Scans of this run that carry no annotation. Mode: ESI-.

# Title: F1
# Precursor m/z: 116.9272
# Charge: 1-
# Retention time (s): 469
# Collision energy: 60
<peak mz="99.9244" i="100"/>,
<peak mz="100.9245" i="11"/>,
<peak mz="116.9272" i="15"/>
//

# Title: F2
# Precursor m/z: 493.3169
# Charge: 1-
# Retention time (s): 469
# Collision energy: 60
<peak mz="83.9313" i="83"/>,
<peak mz="96.9588" i="96"/>,
<peak mz="277.0470" i="90"/>,
<peak mz="292.9631" i="91"/>,
<peak mz="340.8597" i="91"/>,
<peak mz="346.9189" i="100"/>
//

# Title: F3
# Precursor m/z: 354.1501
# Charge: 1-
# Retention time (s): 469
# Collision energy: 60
<peak mz="51.3056" i="8"/>,
<peak mz="57.6871" i="8"/>,
<peak mz="68.6482" i="9"/>,
<peak mz="72.4025" i="8"/>,
<peak mz="75.6104" i="8"/>,
<peak mz="92.3407" i="10"/>,
<peak mz="99.9242" i="100"/>,
<peak mz="107.3835" i="8"/>,
<peak mz="175.8795" i="8"/>,
<peak mz="178.2499" i="9"/>
//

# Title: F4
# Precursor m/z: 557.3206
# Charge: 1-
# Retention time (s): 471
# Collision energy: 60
<peak mz="61.9869" i="100"/>,
<peak mz="62.0940" i="2"/>,
<peak mz="120.8444" i="2"/>,
<peak mz="140.9801" i="2"/>,
<peak mz="165.8201" i="2"/>,
<peak mz="294.1754" i="2"/>,
<peak mz="378.2519" i="2"/>,
<peak mz="522.1356" i="2"/>
//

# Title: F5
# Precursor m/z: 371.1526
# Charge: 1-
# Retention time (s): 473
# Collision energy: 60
<peak mz="65.0731" i="12"/>,
<peak mz="90.8734" i="11"/>,
<peak mz="99.9245" i="100"/>,
<peak mz="115.9188" i="12"/>,
<peak mz="116.9276" i="94"/>,
<peak mz="134.1561" i="14"/>,
<peak mz="262.3309" i="13"/>
//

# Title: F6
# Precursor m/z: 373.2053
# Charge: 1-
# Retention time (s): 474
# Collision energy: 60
<peak mz="79.9559" i="100"/>
//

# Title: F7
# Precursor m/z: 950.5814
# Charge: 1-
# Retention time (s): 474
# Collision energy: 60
<peak mz="79.9559" i="100"/>,
<peak mz="80.9637" i="7"/>,
<peak mz="106.9791" i="8"/>,
<peak mz="124.0057" i="8"/>,
<peak mz="298.0421" i="4"/>,
<peak mz="345.9653" i="5"/>,
<peak mz="346.6809" i="5"/>,
<peak mz="850.8364" i="5"/>
//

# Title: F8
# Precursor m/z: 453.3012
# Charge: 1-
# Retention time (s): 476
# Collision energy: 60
<peak mz="59.7751" i="31"/>,
<peak mz="61.9867" i="59"/>,
<peak mz="62.2363" i="31"/>,
<peak mz="65.6620" i="34"/>,
<peak mz="78.9574" i="48"/>,
<peak mz="82.5841" i="34"/>,
<peak mz="92.3389" i="79"/>,
<peak mz="92.3446" i="100"/>,
<peak mz="95.5110" i="35"/>,
<peak mz="96.1874" i="36"/>,
<peak mz="173.4169" i="36"/>,
<peak mz="211.2439" i="31"/>
//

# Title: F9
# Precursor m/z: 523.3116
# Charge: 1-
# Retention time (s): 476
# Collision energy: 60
<peak mz="77.9486" i="12"/>,
<peak mz="78.9576" i="32"/>,
<peak mz="79.9558" i="16"/>,
<peak mz="95.9505" i="19"/>,
<peak mz="96.9587" i="100"/>,
<peak mz="221.1674" i="17"/>,
<peak mz="521.2499" i="16"/>
//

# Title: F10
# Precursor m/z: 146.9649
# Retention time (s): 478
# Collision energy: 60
<peak mz="58.9575" i="1"/>,
<peak mz="61.9869" i="100"/>,
<peak mz="87.9240" i="2"/>
//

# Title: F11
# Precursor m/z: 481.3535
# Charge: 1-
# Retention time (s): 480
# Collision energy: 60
<peak mz="85.9114" i="76"/>,
<peak mz="203.9628" i="86"/>,
<peak mz="209.9711" i="76"/>,
<peak mz="272.7997" i="100"/>,
<peak mz="357.9287" i="82"/>
//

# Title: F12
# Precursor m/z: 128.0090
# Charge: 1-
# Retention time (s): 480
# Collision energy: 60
<peak mz="53.1027" i="16"/>,
<peak mz="65.6642" i="19"/>,
<peak mz="67.3754" i="19"/>,
<peak mz="67.6537" i="21"/>,
<peak mz="76.7396" i="19"/>,
<peak mz="92.3411" i="100"/>,
<peak mz="104.7587" i="21"/>,
<peak mz="121.3168" i="20"/>,
<peak mz="122.5197" i="23"/>
//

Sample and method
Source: Rattus norvegicus
MS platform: Thermo Q Exactive Orbitrap
Treatment: Rhododendron molle extract
Time: 2 weeks
Health: CCl4-induced liver fibrosis
Material: feces
Dose: 0.07875 g/kg body weight
This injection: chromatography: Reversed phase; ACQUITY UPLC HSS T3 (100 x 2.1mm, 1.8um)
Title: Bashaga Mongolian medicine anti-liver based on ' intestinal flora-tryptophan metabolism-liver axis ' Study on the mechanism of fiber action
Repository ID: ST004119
